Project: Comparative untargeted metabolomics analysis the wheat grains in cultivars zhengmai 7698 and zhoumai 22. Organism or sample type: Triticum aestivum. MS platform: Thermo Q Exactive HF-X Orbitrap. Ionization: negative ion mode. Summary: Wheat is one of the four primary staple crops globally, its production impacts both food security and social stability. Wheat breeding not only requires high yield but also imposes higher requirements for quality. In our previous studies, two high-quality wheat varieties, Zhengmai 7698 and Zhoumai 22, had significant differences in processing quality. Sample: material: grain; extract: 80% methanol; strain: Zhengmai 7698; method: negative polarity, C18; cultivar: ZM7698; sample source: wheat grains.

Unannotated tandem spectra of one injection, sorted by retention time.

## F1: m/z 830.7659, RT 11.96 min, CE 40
**++++ [50-100%]** 221.260
**+++ [15-50%]** 221.239 243.248 264.105 300.991 312.864

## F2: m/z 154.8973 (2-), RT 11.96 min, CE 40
**++++ [50-100%]** 110.983
**+++ [15-50%]** 66.993
**++ [4-15%]** 126.903
**+ [0-4%]** 154.898

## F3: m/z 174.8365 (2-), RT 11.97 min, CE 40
**++++ [50-100%]** 146.960
**+++ [15-50%]** 118.965

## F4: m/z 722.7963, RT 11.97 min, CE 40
**++++ [50-100%]** 214.253 300.990
**+++ [15-50%]** 71.100 518.600

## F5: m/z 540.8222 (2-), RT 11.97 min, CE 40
**++++ [50-100%]** 174.956 217.328 255.233
**+++ [15-50%]** 146.962 300.988 304.917 320.888 480.316 481.314
**++ [4-15%]** 148.130 251.755 268.885 278.920

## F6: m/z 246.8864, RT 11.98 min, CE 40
**++++ [50-100%]** 116.927 150.953 178.948
**+++ [15-50%]** 122.958 172.885 200.881
**++ [4-15%]** 99.925 110.976 164.969 178.994 206.989
**+ [0-4%]** 116.950 129.007 159.049 200.966 226.995 246.888

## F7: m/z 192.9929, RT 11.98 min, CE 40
**++++ [50-100%]** 105.013 149.003
**+++ [15-50%]** 192.993
**++ [4-15%]** 61.023 90.932

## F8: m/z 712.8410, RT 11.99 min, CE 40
**++++ [50-100%]** 301.002
**+++ [15-50%]** 59.013 347.980 512.688

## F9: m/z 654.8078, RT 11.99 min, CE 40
**++++ [50-100%]** 300.993
**+++ [15-50%]** 174.957 233.131 276.020 497.737

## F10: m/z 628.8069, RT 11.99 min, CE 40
**++++ [50-100%]** 216.121
**+++ [15-50%]** 62.395 300.995
**++ [4-15%]** 50.645 60.884 61.293 141.978 143.355

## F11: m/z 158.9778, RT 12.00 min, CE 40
**++++ [50-100%]** 130.983
**+++ [15-50%]** 102.988
**++ [4-15%]** 70.998 86.993 114.988 158.978
